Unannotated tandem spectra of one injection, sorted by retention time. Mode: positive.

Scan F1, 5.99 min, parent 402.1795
91.036 ... 260, 98.995 ... 915, 99.973 ... 450, 148.948 ... 282, 149.933 ... 197, 167.027 ... 314, 171.129 ... 427, 220.947 ... 345, 222.128 ... 539, 225.038 ... 716, 226.029 ... 962, 227.051 ... 248, 239.022 ... 562, 240.073 ... 724, 295.074 ... 281, 296.146 ... 999, 299.917 ... 214, 314.117 ... 221

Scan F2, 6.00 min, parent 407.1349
80.890 ... 102, 90.953 ... 122, 134.956 ... 979, 158.939 ... 102, 167.050 ... 83, 203.006 ... 216, 220.966 ... 136, 226.997 ... 135, 241.006 ... 152, 242.927 ... 88, 270.940 ... 999, 280.869 ... 111, 292.793 ... 143, 300.953 ... 85, 310.856 ... 110, 333.105 ... 111, 338.653 ... 176, 339.052 ... 198

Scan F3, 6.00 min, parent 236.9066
56.971 ... 354, 58.984 ... 328, 91.033 ... 999, 94.989 ... 200, 105.004 ... 258, 109.106 ... 249, 121.106 ... 293, 123.036 ... 256, 135.142 ... 193, 158.911 ... 167, 161.049 ... 160, 169.872 ... 284, 177.119 ... 192, 191.073 ... 312, 195.151 ... 192, 201.258 ... 155, 208.963 ... 200, 219.135 ... 233

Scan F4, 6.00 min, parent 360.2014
61.925 ... 89, 72.954 ... 92, 81.012 ... 159, 84.035 ... 66, 98.980 ... 456, 99.981 ... 126, 101.084 ... 87, 102.037 ... 999, 123.043 ... 236, 142.178 ... 55, 145.979 ... 80, 158.966 ... 235, 162.987 ... 204, 176.099 ... 85, 184.046 ... 77, 216.044 ... 555, 259.957 ... 259, 270.962 ... 85

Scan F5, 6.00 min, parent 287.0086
54.982 ... 179, 62.945 ... 187, 69.014 ... 321, 81.077 ... 281, 82.950 ... 999, 86.016 ... 172, 90.985 ... 409, 99.091 ... 905, 123.036 ... 168, 124.913 ... 252, 166.998 ... 505, 189.042 ... 233, 212.968 ... 181, 214.969 ... 544, 216.003 ... 200, 219.081 ... 170, 241.125 ... 212, 269.276 ... 290

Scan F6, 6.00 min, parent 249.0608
57.037 ... 315, 58.986 ... 236, 81.027 ... 183, 86.103 ... 302, 105.051 ... 144, 109.029 ... 192, 118.136 ... 404, 133.083 ... 218, 137.073 ... 214, 147.148 ... 143, 149.041 ... 131, 160.017 ... 132, 161.023 ... 648, 188.974 ... 147, 193.118 ... 999, 213.035 ... 282, 220.883 ... 282, 231.168 ... 248

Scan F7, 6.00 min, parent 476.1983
91.043 ... 500, 102.065 ... 656, 166.899 ... 831, 216.964 ... 999, 222.233 ... 449, 226.254 ... 849, 226.829 ... 421, 238.942 ... 659, 240.191 ... 863, 241.032 ... 869, 242.057 ... 423, 297.043 ... 428, 300.135 ... 459, 301.120 ... 447, 315.013 ... 622, 372.095 ... 968, 410.693 ... 425, 412.002 ... 600

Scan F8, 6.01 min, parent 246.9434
54.934 ... 138, 69.072 ... 82, 100.030 ... 244, 102.067 ... 70, 108.959 ... 98, 115.060 ... 114, 121.040 ... 123, 147.057 ... 84, 163.071 ... 112, 165.046 ... 88, 167.948 ... 107, 175.076 ... 90, 191.179 ... 99, 203.068 ... 69, 204.023 ... 77, 219.002 ... 137, 224.062 ... 999, 229.234 ... 195

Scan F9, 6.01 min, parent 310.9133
56.972 ... 38, 73.008 ... 153, 91.008 ... 207, 95.057 ... 32, 107.046 ... 73, 135.047 ... 35, 136.921 ... 29, 174.960 ... 67, 184.977 ... 73, 214.807 ... 30, 221.008 ... 764, 225.043 ... 330, 227.009 ... 71, 228.970 ... 29, 231.187 ... 43, 238.237 ... 58, 239.114 ... 999, 242.917 ... 234

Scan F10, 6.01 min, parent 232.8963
58.992 ... 278, 96.921 ... 865, 105.033 ... 999, 133.096 ... 268, 145.004 ... 279, 148.958 ... 468, 158.922 ... 635, 162.953 ... 373, 166.961 ... 343, 171.126 ... 316, 173.195 ... 363, 175.035 ... 309, 177.005 ... 366, 190.991 ... 384, 196.982 ... 287, 205.031 ... 672, 214.860 ... 482, 215.203 ... 409

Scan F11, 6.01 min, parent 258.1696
85.993 ... 212, 127.921 ... 93, 128.984 ... 208, 129.899 ... 94, 136.972 ... 84, 138.988 ... 72, 140.856 ... 83, 142.071 ... 163, 154.963 ... 82, 156.958 ... 170, 158.974 ... 779, 166.977 ... 385, 168.877 ... 100, 182.871 ... 167, 184.983 ... 191, 190.929 ... 76, 213.034 ... 415, 215.017 ... 999

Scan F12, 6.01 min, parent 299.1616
54.917 ... 516, 56.902 ... 530, 81.018 ... 484, 83.051 ... 282, 90.974 ... 394, 98.990 ... 247, 104.983 ... 482, 123.098 ... 415, 142.951 ... 309, 162.978 ... 459, 163.938 ... 581, 171.015 ... 277, 230.784 ... 303, 231.141 ... 376, 239.939 ... 787, 270.943 ... 263, 281.083 ... 999, 283.080 ... 394

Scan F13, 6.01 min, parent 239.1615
72.989 ... 289, 86.011 ... 483, 89.044 ... 338, 90.987 ... 979, 93.082 ... 170, 97.063 ... 143, 98.972 ... 725, 116.990 ... 233, 126.126 ... 327, 127.891 ... 139, 155.931 ... 782, 158.038 ... 729, 166.039 ... 184, 184.181 ... 273, 209.986 ... 163, 211.960 ... 195, 213.968 ... 480, 222.059 ... 999

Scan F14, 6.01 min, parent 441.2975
81.067 ... 27, 90.921 ... 17, 99.054 ... 999, 102.079 ... 75, 123.092 ... 22, 128.039 ... 21, 140.011 ... 82, 184.208 ... 49, 216.073 ... 17, 258.202 ... 20, 284.352 ... 22, 285.126 ... 18, 301.019 ... 18, 315.115 ... 32, 334.700 ... 22, 352.080 ... 408, 413.134 ... 21, 441.292 ... 779

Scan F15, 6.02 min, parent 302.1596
54.901 ... 41, 57.991 ... 116, 62.051 ... 87, 81.051 ... 50, 84.086 ... 42, 86.087 ... 38, 99.000 ... 470, 102.112 ... 999, 123.069 ... 384, 128.030 ... 35, 145.127 ... 38, 161.990 ... 102, 170.086 ... 56, 202.044 ... 257, 213.122 ... 83, 216.108 ... 52, 241.992 ... 53, 242.986 ... 121

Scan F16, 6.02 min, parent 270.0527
54.980 ... 387, 56.019 ... 109, 57.035 ... 229, 71.002 ... 119, 80.873 ... 85, 82.081 ... 57, 88.993 ... 90, 99.079 ... 999, 100.008 ... 759, 103.133 ... 68, 123.058 ... 52, 133.920 ... 155, 160.903 ... 55, 163.924 ... 328, 198.162 ... 85, 201.881 ... 67, 236.775 ... 66, 253.066 ... 52

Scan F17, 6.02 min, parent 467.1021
90.965 ... 786, 123.116 ... 273, 135.023 ... 389, 269.176 ... 294, 271.080 ... 321, 272.838 ... 411, 273.175 ... 325, 329.130 ... 360, 330.972 ... 999, 341.092 ... 596, 347.327 ... 416, 352.694 ... 489, 362.850 ... 395, 368.783 ... 314, 370.667 ... 420, 381.469 ... 380, 398.882 ... 352, 461.090 ... 311

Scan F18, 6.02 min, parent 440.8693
80.936 ... 77, 91.028 ... 392, 99.066 ... 999, 143.066 ... 69, 158.940 ... 161, 168.877 ... 238, 236.775 ... 111, 299.284 ... 46, 305.062 ... 86, 306.817 ... 41, 315.163 ... 49, 324.965 ... 64, 352.056 ... 314, 369.871 ... 45, 372.652 ... 43, 373.119 ... 47, 382.776 ... 47, 391.739 ... 77

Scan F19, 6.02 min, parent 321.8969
81.053 ... 190, 90.946 ... 999, 99.127 ... 110, 123.021 ... 335, 143.137 ... 110, 145.060 ... 114, 158.859 ... 71, 164.015 ... 280, 193.162 ... 217, 201.882 ... 120, 202.194 ... 162, 208.799 ... 197, 214.982 ... 77, 216.019 ... 125, 225.934 ... 422, 246.157 ... 82, 260.129 ... 119, 302.039 ... 119

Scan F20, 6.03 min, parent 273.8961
73.991 ... 567, 81.065 ... 379, 83.980 ... 301, 90.982 ... 999, 99.109 ... 347, 100.011 ... 335, 132.942 ... 368, 142.069 ... 339, 164.096 ... 398, 174.055 ... 689, 202.045 ... 639, 213.142 ... 281, 214.267 ... 327, 216.106 ... 327, 219.861 ... 442, 248.007 ... 308, 251.033 ... 387, 256.105 ... 389

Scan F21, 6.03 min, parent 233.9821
42.916 ... 189, 54.996 ... 198, 56.945 ... 142, 70.937 ... 124, 81.038 ... 112, 83.116 ... 176, 84.999 ... 116, 89.036 ... 149, 99.023 ... 85, 102.074 ... 179, 111.075 ... 687, 131.939 ... 108, 147.010 ... 110, 149.989 ... 132, 155.074 ... 715, 173.040 ... 985, 199.120 ... 110, 217.079 ... 999

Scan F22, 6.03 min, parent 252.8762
56.987 ... 448, 68.989 ... 173, 85.074 ... 215, 93.022 ... 143, 95.044 ... 191, 99.005 ... 999, 123.039 ... 329, 126.905 ... 155, 137.110 ... 180, 141.030 ... 551, 179.066 ... 165, 185.085 ... 329, 197.039 ... 641, 207.017 ... 171, 211.021 ... 165, 225.164 ... 162, 228.979 ... 159, 235.145 ... 180

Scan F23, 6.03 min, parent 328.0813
56.954 ... 92, 73.011 ... 103, 80.964 ... 244, 84.088 ... 167, 85.018 ... 89, 95.062 ... 97, 98.982 ... 364, 102.101 ... 365, 123.131 ... 548, 143.000 ... 409, 145.068 ... 270, 187.059 ... 139, 202.083 ... 388, 216.096 ... 247, 221.077 ... 578, 224.959 ... 266, 228.145 ... 178, 239.049 ... 999

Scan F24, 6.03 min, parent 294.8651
56.918 ... 25, 72.929 ... 193, 75.017 ... 14, 81.045 ... 69, 84.110 ... 32, 90.987 ... 999, 98.972 ... 17, 102.094 ... 57, 123.083 ... 90, 143.099 ... 58, 145.026 ... 19, 158.959 ... 210, 184.072 ... 14, 193.127 ... 24, 202.132 ... 89, 216.117 ... 60, 225.022 ... 940, 226.954 ... 182

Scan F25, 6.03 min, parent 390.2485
61.924 ... 115, 81.042 ... 283, 91.015 ... 259, 99.062 ... 112, 102.087 ... 999, 123.119 ... 540, 143.009 ... 262, 146.162 ... 124, 184.103 ... 166, 201.975 ... 390, 216.169 ... 172, 245.173 ... 121, 246.105 ... 279, 248.962 ... 262, 289.983 ... 170, 290.330 ... 124, 340.300 ... 226, 356.957 ... 123

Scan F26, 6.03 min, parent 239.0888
57.002 ... 229, 58.987 ... 76, 73.014 ... 305, 80.940 ... 83, 85.006 ... 64, 88.930 ... 347, 91.051 ... 999, 94.970 ... 136, 97.058 ... 84, 105.042 ... 305, 109.056 ... 64, 111.132 ... 100, 122.992 ... 141, 133.063 ... 84, 163.046 ... 98, 165.027 ... 91, 170.955 ... 85, 221.076 ... 653

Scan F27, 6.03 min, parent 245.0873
54.908 ... 79, 56.957 ... 62, 81.035 ... 57, 83.034 ... 80, 84.022 ... 221, 85.013 ... 68, 98.962 ... 101, 102.063 ... 102, 126.109 ... 78, 144.111 ... 72, 145.035 ... 273, 162.960 ... 111, 185.009 ... 51, 202.079 ... 110, 204.055 ... 999, 216.878 ... 67, 222.074 ... 724, 227.074 ... 82

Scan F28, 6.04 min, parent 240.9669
54.931 ... 236, 56.963 ... 348, 69.026 ... 237, 83.036 ... 251, 85.083 ... 112, 91.038 ... 488, 97.106 ... 155, 100.088 ... 162, 105.030 ... 999, 109.013 ... 112, 120.977 ... 117, 123.040 ... 124, 156.985 ... 167, 158.953 ... 129, 197.078 ... 176, 198.880 ... 112, 213.042 ... 230, 222.972 ... 297

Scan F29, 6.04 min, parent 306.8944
62.935 ... 33, 80.925 ... 39, 84.066 ... 29, 91.026 ... 999, 121.137 ... 51, 123.152 ... 58, 143.064 ... 51, 159.097 ... 39, 166.024 ... 42, 170.980 ... 700, 186.971 ... 32, 191.086 ... 44, 212.905 ... 28, 238.909 ... 33, 239.264 ... 43, 248.882 ... 36, 261.066 ... 30, 288.910 ... 79

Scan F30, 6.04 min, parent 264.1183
56.937 ... 46, 57.948 ... 42, 66.926 ... 33, 81.063 ... 92, 83.983 ... 42, 85.036 ... 37, 102.069 ... 103, 123.117 ... 127, 144.106 ... 134, 145.006 ... 65, 195.872 ... 35, 201.972 ... 86, 204.048 ... 458, 206.057 ... 67, 214.022 ... 49, 219.948 ... 48, 222.033 ... 999, 240.789 ... 30

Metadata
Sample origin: Homo sapiens
Acquired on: Orbitrap Eclipse
Preparation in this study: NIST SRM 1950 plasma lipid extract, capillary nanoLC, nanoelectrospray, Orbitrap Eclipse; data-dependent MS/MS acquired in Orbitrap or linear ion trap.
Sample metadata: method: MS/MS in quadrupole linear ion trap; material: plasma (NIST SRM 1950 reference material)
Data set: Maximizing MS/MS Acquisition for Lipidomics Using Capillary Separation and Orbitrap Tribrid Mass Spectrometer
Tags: lipidomics, nanoLC, tribrid instrument
MassIVE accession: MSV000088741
